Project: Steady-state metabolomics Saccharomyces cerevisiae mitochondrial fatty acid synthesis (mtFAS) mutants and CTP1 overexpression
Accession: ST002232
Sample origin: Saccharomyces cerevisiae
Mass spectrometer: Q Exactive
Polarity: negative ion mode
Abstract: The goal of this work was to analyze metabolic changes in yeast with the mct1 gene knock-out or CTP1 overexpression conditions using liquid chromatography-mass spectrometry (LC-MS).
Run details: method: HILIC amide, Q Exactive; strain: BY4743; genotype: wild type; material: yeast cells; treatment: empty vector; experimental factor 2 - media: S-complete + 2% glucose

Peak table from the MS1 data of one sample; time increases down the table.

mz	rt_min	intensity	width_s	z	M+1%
285.207	1.86	8.6e6	4	-	-
379.216	1.86	8.5e6	1	-	-
653.301	1.86	7.6e6	2	-	-
627.153	1.86	7.0e6	2	-	-
451.170	1.86	6.9e6	2	-	-
450.176	1.86	5.2e6	6	-	-
528.070	1.86	4.8e6	2	-	-
435.252	1.86	4.8e6	1	-	-
263.165	1.86	4.4e6	3	-	-
300.025	1.86	1.8e7	7	-	-
301.023	1.86	1.2e7	7	-	-
387.024	1.86	1.1e7	6	-	-
241.217	1.86	8.7e6	5	-	-
434.012	1.86	7.3e6	7	-	-
136.052	1.87	8.2e6	1	-	-
150.067	1.87	6.3e6	1	-	-
449.173	1.88	2.3e7	5	-	-
279.124	1.88	1.0e7	7	-	-
445.186	1.88	6.3e6	4	1	39
435.008	1.88	4.8e6	4	1	36
641.405	1.88	2.1e7	3	-	-
460.206	1.88	1.6e7	5	1	18
499.364	1.88	7.4e6	4	1	36
457.206	1.89	1.8e7	4	1	18
159.082	1.89	1.3e7	3	1	15
133.066	1.89	4.9e6	5	-	-
433.012	1.89	1.8e7	9	-	-
213.186	1.89	8.2e6	4	-	-
335.152	1.89	6.6e6	4	-	-
642.409	1.90	9.3e6	3	1	26
432.288	1.90	6.8e6	3	1	22
271.228	1.91	2.3e7	4	1	18
298.247	1.91	2.2e7	4	1	11
110.958	1.91	8.3e6	4	-	-
226.189	1.91	6.2e6	4	-	-
165.056	1.91	5.7e6	4	-	-
485.348	1.91	4.5e6	4	1	38
541.374	1.91	4.5e6	3	1	26
83.025	1.92	2.6e7	2	-	-
613.374	1.93	2.7e7	3	1	44
225.062	1.93	2.2e7	3	-	-
110.976	1.93	1.1e7	2	-	-
448.174	1.93	9.6e6	2	-	-
639.405	1.93	7.1e6	3	1	31
433.317	1.93	4.8e6	3	1	25
261.016	1.93	4.5e6	4	-	-
96.964	1.93	4.4e6	7	-	-
132.997	1.93	4.3e6	4	-	-
355.168	1.93	3.0e7	3	1	21
421.155	1.93	2.7e7	2	1	20
295.228	1.93	1.2e7	3	1	24
585.356	1.93	1.1e7	2	1	33
331.016	1.93	1.0e7	3	1	22
549.075	1.93	1.0e7	3	-	-
386.182	1.93	9.5e6	3	-	-
284.974	1.93	7.4e6	3	-	-
82.030	1.94	5.6e6	1	-	-
243.196	1.95	2.0e7	3	-	-
221.155	1.95	2.1e7	3	1	11
284.223	1.95	1.0e7	3	-	-
187.134	1.95	9.6e6	3	-	-
82.030	1.96	4.6e6	1	-	-
90.010	1.96	2.1e7	2	-	-
92.026	1.96	1.4e7	2	-	-
117.021	1.96	5.3e6	2	-	-
108.021	1.97	4.3e6	3	-	-
116.026	1.97	1.4e7	2	-	-
163.063	1.97	1.2e7	3	-	-
146.036	1.97	1.2e7	3	-	-
122.036	1.97	1.1e7	3	-	-
89.015	1.97	1.0e7	2	-	-
183.068	1.97	8.8e6	3	1	15
107.025	1.97	8.0e6	4	-	-
161.047	1.97	7.2e6	2	-	-
169.052	1.97	7.0e6	2	-	-
93.010	1.97	6.9e6	4	-	-
159.031	1.97	5.9e6	2	-	-
82.030	1.97	5.6e6	2	-	-
115.030	1.97	5.3e6	2	-	-
188.058	1.97	4.8e6	2	-	-
159.068	1.98	1.9e7	3	1	11
172.063	1.98	1.7e7	3	-	-
144.057	1.98	1.5e7	3	-	-
186.079	1.98	1.4e7	3	1	10
198.079	1.98	1.2e7	2	-	-
136.052	1.98	1.1e7	3	-	-
225.089	1.98	1.1e7	2	-	-
184.063	1.98	9.6e6	2	-	-
155.037	1.98	9.4e6	2	-	-
156.057	1.98	8.5e6	2	-	-
210.079	1.98	8.5e6	3	-	-
173.047	1.98	8.2e6	3	-	-
237.089	1.98	7.6e6	2	-	-
196.063	1.98	7.3e6	4	-	-
202.074	1.98	6.9e6	2	-	-
120.021	1.98	6.6e6	2	-	-
182.047	1.98	6.5e6	2	-	-
158.047	1.98	6.5e6	3	-	-
147.031	1.98	6.2e6	3	-	-
143.037	1.98	6.2e6	3	-	-
252.100	1.98	6.1e6	2	-	-
149.047	1.98	6.1e6	3	-	-
185.083	1.98	6.0e6	2	-	-
95.025	1.98	5.9e6	3	-	-
214.074	1.98	5.4e6	3	-	-
212.094	1.98	5.4e6	2	-	-
170.047	1.98	4.8e6	2	-	-
141.021	1.98	4.6e6	2	-	-
134.060	1.98	4.4e6	3	-	-
403.189	1.98	2.9e7	2	1	23
549.075	1.98	2.6e7	2	1	29
110.976	1.98	9.8e6	1	-	-
110.958	1.98	6.8e6	2	-	-
173.118	1.99	1.2e7	3	1	15
223.061	1.99	1.0e7	3	1	14
129.056	1.99	9.4e6	6	-	-
185.155	1.99	8.9e6	2	1	11
135.046	1.99	6.8e6	4	-	-
158.061	1.99	6.5e6	3	-	-
358.993	2.00	1.2e7	5	1	25
441.337	2.00	8.3e6	3	1	32
215.165	2.00	7.8e6	3	1	16
343.285	2.00	6.2e6	4	1	24
226.007	2.00	6.1e6	5	-	-
121.030	2.00	5.9e6	1	-	-
179.071	2.00	4.7e6	3	-	-
155.037	2.01	1.0e7	1	-	-
136.052	2.01	8.8e6	2	-	-
585.343	2.01	1.9e7	2	1	41
326.093	2.01	7.4e6	7	1	28
489.213	2.01	7.3e6	3	1	32
472.197	2.01	6.0e6	3	1	33
311.223	2.01	5.1e6	4	1	26
365.164	2.01	4.9e6	1	-	-
89.007	2.02	1.7e7	3	-	-
300.025	2.02	1.6e7	4	-	-
301.023	2.02	1.2e7	3	1	15
256.192	2.02	1.0e7	4	1	17
629.169	2.02	9.3e6	3	1	27
241.181	2.02	7.2e6	3	1	15
150.056	2.02	7.0e6	3	-	-
121.030	2.02	6.0e6	3	-	-
142.033	2.02	5.1e6	3	-	-
196.098	2.02	5.0e6	3	-	-
252.100	2.03	7.5e6	2	-	-
188.094	2.03	4.4e6	3	-	-
162.079	2.03	4.4e6	3	-	-
228.034	2.03	1.1e7	4	1	18
288.226	2.03	7.8e6	3	-	-
161.083	2.03	6.7e6	8	-	-
96.057	2.03	6.6e6	3	-	-
239.105	2.03	5.3e6	3	-	-
185.118	2.03	4.6e6	2	-	-
227.105	2.03	4.5e6	7	-	-
134.895	2.04	9.5e6	1	-	-
291.044	2.04	6.5e6	3	-	-
209.155	2.04	5.0e6	2	-	-
159.103	2.04	4.9e6	5	-	-
89.015	2.05	1.2e7	3	-	-
155.037	2.05	1.1e7	3	-	-
147.031	2.05	9.4e6	1	-	-
158.047	2.05	8.5e6	3	-	-
120.021	2.05	7.3e6	3	-	-
159.031	2.05	6.4e6	3	-	-
141.021	2.05	5.7e6	1	-	-
173.047	2.06	9.2e6	3	-	-
170.047	2.06	6.2e6	3	-	-
357.112	2.07	1.9e7	2	1	16
313.238	2.07	1.7e7	2	1	22
315.100	2.07	1.6e7	2	1	14
431.258	2.07	6.4e6	2	-	-
481.257	2.07	5.2e6	2	1	23
213.150	2.07	5.0e6	4	-	-
246.044	2.07	4.8e6	7	-	-
243.196	2.08	1.5e7	3	1	15
469.257	2.08	1.0e7	3	1	19
277.122	2.08	5.4e6	2	-	-
483.273	2.08	4.7e6	2	-	-
90.010	2.08	2.4e7	2	-	-
184.063	2.08	1.2e7	2	-	-
159.031	2.08	8.3e6	2	-	-
182.047	2.08	7.6e6	2	-	-
120.021	2.08	7.1e6	2	-	-
170.047	2.08	6.6e6	2	-	-
141.021	2.08	5.8e6	2	-	-
188.058	2.08	5.1e6	2	-	-
117.021	2.08	4.9e6	2	-	-
582.270	2.09	5.3e6	3	-	-
82.030	2.09	5.0e6	3	-	-
159.068	2.10	2.4e7	2	1	9
172.063	2.10	2.2e7	2	1	9
186.079	2.10	1.7e7	3	1	11
198.079	2.10	1.5e7	3	-	-
213.089	2.10	1.3e7	2	-	-
225.089	2.10	1.3e7	3	-	-
210.079	2.10	1.1e7	4	-	-
196.063	2.10	9.9e6	2	-	-
237.089	2.10	8.9e6	6	-	-
211.074	2.10	8.9e6	2	-	-
200.094	2.10	8.4e6	6	-	-
187.063	2.10	8.3e6	3	-	-
173.083	2.10	8.3e6	8	-	-
185.083	2.10	7.8e6	6	-	-
147.031	2.10	7.7e6	2	-	-
212.094	2.10	6.8e6	6	-	-
223.074	2.10	6.0e6	6	-	-
202.074	2.10	6.0e6	6	-	-
174.079	2.10	5.4e6	6	-	-
216.089	2.10	4.8e6	3	-	-
199.074	2.10	4.6e6	2	-	-
264.100	2.10	4.5e6	2	-	-
266.116	2.10	4.4e6	3	-	-
133.052	2.10	2.0e7	3	1	6
134.036	2.10	2.0e7	3	-	-
116.026	2.10	1.8e7	2	-	-
144.057	2.10	1.7e7	6	-	-
147.068	2.10	1.6e7	3	-	-
146.036	2.10	1.5e7	2	-	-
155.037	2.10	1.2e7	2	-	-
136.052	2.10	1.1e7	3	-	-
183.068	2.10	1.0e7	2	-	-
175.063	2.10	9.8e6	3	-	-
156.057	2.10	9.0e6	6	-	-
119.025	2.10	8.6e6	3	-	-
169.052	2.10	8.5e6	2	-	-
149.047	2.10	7.5e6	3	-	-
214.074	2.10	6.7e6	2	-	-
115.030	2.10	6.2e6	2	-	-
200.058	2.10	5.1e6	2	-	-
158.036	2.10	4.8e6	2	-	-
205.073	2.10	4.6e6	3	-	-
190.074	2.10	4.5e6	2	-	-
457.332	2.11	2.3e7	3	1	34
285.207	2.11	9.1e6	3	1	18
433.307	2.11	6.5e6	3	1	34
714.508	2.11	5.5e6	3	1	39
459.312	2.11	4.5e6	3	1	45
174.056	2.11	2.4e7	4	1	8
121.030	2.11	8.9e6	3	-	-
235.088	2.11	7.5e6	3	-	-
215.165	2.11	6.7e6	3	-	-
165.056	2.11	5.8e6	4	-	-
443.317	2.11	5.4e6	3	1	29
167.062	2.13	1.1e7	3	1	14
302.985	2.13	1.0e7	3	-	-
275.069	2.13	9.6e6	3	-	-
226.007	2.13	9.3e6	2	-	-
211.088	2.13	5.9e6	2	-	-
131.072	2.13	5.6e6	3	-	-
355.176	2.13	5.5e6	2	-	-
150.989	2.13	4.8e6	3	-	-
697.394	2.13	4.8e6	3	1	39
506.325	2.14	1.8e7	4	1	31
725.425	2.14	1.8e7	2	1	40
597.305	2.14	1.2e7	5	1	31
771.530	2.14	8.2e6	3	1	44
723.409	2.14	7.0e6	2	1	41
807.503	2.14	6.0e6	3	1	44
522.284	2.14	2.1e7	5	1	27
788.545	2.14	7.8e6	4	1	46
122.036	2.17	7.0e6	5	-	-
494.252	2.17	2.5e7	6	1	25
496.269	2.17	7.4e6	5	1	26
563.347	2.19	2.9e7	4	1	30
580.362	2.19	2.9e7	4	1	36
566.346	2.19	9.4e6	3	1	26
464.278	2.19	7.0e6	4	-	-
164.065	2.21	1.3e7	9	-	-
83.025	2.21	1.1e7	1	-	-
590.277	2.21	9.1e6	6	1	26
407.220	2.21	9.0e6	4	1	25
569.273	2.21	2.5e7	4	1	30
612.315	2.21	7.5e6	2	-	-
452.280	2.21	6.1e6	3	-	-
131.037	2.23	1.3e7	3	-	-
275.069	2.23	5.7e6	3	-	-
424.247	2.26	4.7e6	4	-	-
83.025	2.27	1.6e7	3	-	-
131.037	2.27	1.4e7	1	-	-
82.030	2.27	6.1e6	1	-	-
110.976	2.28	7.3e6	11	-	-
275.069	2.28	6.5e6	1	-	-
333.111	2.29	1.1e7	2	-	-
357.155	2.29	1.7e7	3	1	18
82.030	2.30	4.5e6	2	-	-
273.089	2.32	1.4e7	10	-	-
101.025	2.32	9.8e6	9	-	-
241.073	2.32	5.8e6	13	-	-
85.030	2.32	4.3e6	8	-	-
340.140	2.32	2.4e7	3	1	19
343.140	2.32	2.1e7	3	1	20
333.111	2.32	1.1e7	1	-	-
397.059	2.32	6.3e6	1	-	-
83.025	2.33	2.5e7	3	-	-
201.078	2.33	5.8e6	4	-	-
143.036	2.33	4.4e6	1	-	-
82.030	2.35	5.3e6	2	-	-
91.030	2.36	2.9e7	10	1	7
107.045	2.36	2.3e7	2	-	-
148.052	2.36	1.7e7	2	-	-
105.046	2.36	1.7e7	2	-	-
124.052	2.36	1.5e7	2	-	-
134.895	2.36	1.4e7	1	-	-
116.026	2.36	1.3e7	2	1	5
150.067	2.36	1.3e7	2	-	-
122.036	2.36	1.2e7	1	-	-
146.036	2.36	1.1e7	1	1	7
146.073	2.36	1.1e7	10	1	9
173.083	2.36	1.0e7	6	1	11
210.079	2.36	9.4e6	2	-	-
183.068	2.36	9.2e6	2	-	-
162.067	2.36	8.8e6	2	-	-
123.057	2.36	8.4e6	6	-	-
196.063	2.36	8.3e6	2	1	9
189.078	2.36	8.3e6	2	-	-
185.083	2.36	8.2e6	6	-	-
200.094	2.36	8.0e6	2	-	-
160.052	2.36	7.7e6	2	-	-
155.037	2.36	7.5e6	2	-	-
177.078	2.36	7.4e6	2	1	9
96.057	2.36	7.0e6	2	-	-
211.074	2.36	6.8e6	1	-	-
95.025	2.36	6.5e6	2	-	-
216.089	2.36	6.0e6	1	-	-
158.073	2.36	5.9e6	10	-	-
202.073	2.36	5.7e6	1	-	-
205.073	2.36	5.3e6	2	-	-
143.037	2.36	5.0e6	2	-	-
120.021	2.36	4.9e6	1	-	-
182.047	2.36	4.8e6	2	-	-
174.067	2.36	4.8e6	2	-	-
228.089	2.36	4.8e6	2	-	-
108.057	2.36	4.8e6	8	-	-
147.031	2.36	4.7e6	2	-	-
135.057	2.36	4.5e6	2	-	-
134.073	2.36	4.3e6	11	-	-
138.067	2.36	4.3e6	11	-	-
119.062	2.36	4.4e6	15	-	-
134.895	2.40	1.6e7	1	-	-
333.111	2.40	8.1e6	4	-	-
136.892	2.40	5.2e6	2	-	-
225.008	2.40	5.0e6	4	-	-
271.228	2.40	4.9e6	6	-	-
121.030	2.42	5.1e6	4	-	-
106.045	2.44	5.2e6	1	-	-
108.021	2.44	4.8e6	3	-	-
141.021	2.44	4.4e6	2	-	-
90.010	2.45	2.2e7	2	-	-
116.026	2.45	1.9e7	3	1	7
144.057	2.45	1.7e7	3	-	-
155.037	2.45	1.1e7	2	-	-
107.025	2.45	1.0e7	3	-	-
156.057	2.45	1.0e7	3	-	-
169.052	2.45	8.3e6	3	-	-
143.037	2.45	7.9e6	2	-	-
120.021	2.45	7.0e6	3	-	-
147.031	2.45	6.6e6	3	-	-
115.030	2.45	6.1e6	3	-	-
170.047	2.45	6.1e6	2	-	-
159.031	2.45	5.9e6	2	-	-
216.089	2.45	5.5e6	7	1	9
117.021	2.45	5.2e6	2	-	-
297.142	2.47	5.0e6	4	-	-
333.111	2.48	7.8e6	3	-	-
159.068	2.48	2.9e7	3	-	-
133.052	2.48	2.3e7	5	-	-
147.068	2.48	2.1e7	3	1	8
92.026	2.48	2.0e7	5	-	-
186.079	2.48	2.0e7	8	1	12
198.079	2.48	1.8e7	8	1	11
136.052	2.48	1.4e7	4	1	8
175.063	2.48	1.2e7	3	1	8
119.025	2.48	9.6e6	7	-	-
82.030	2.48	8.7e6	1	-	-
212.094	2.48	7.4e6	6	-	-
174.079	2.48	6.4e6	6	-	-
110.036	2.48	6.3e6	3	-	-
81.046	2.48	5.0e6	4	-	-
131.045	2.48	4.8e6	3	-	-
79.030	2.48	4.5e6	4	-	-
225.089	2.50	1.4e7	8	-	-
239.105	2.50	5.5e6	6	1	14
181.052	2.50	4.9e6	13	-	-
237.089	2.50	8.8e6	3	-	-
223.074	2.50	6.6e6	8	1	12
264.100	2.50	4.3e6	3	-	-
211.074	2.50	8.6e6	8	-	-
252.100	2.50	8.0e6	8	1	13
238.085	2.50	4.8e6	3	-	-
199.074	2.50	4.6e6	8	-	-
213.089	2.51	1.7e7	8	1	11
89.015	2.51	1.3e7	7	-	-
184.063	2.51	1.2e7	8	-	-
149.047	2.51	9.1e6	8	-	-
106.045	2.51	6.6e6	2	-	-
116.026	2.52	2.0e7	7	-	-
146.036	2.52	1.8e7	5	-	-
122.036	2.52	1.7e7	5	-	-
106.038	2.52	1.1e7	2	-	-
182.047	2.52	1.1e7	7	-	-
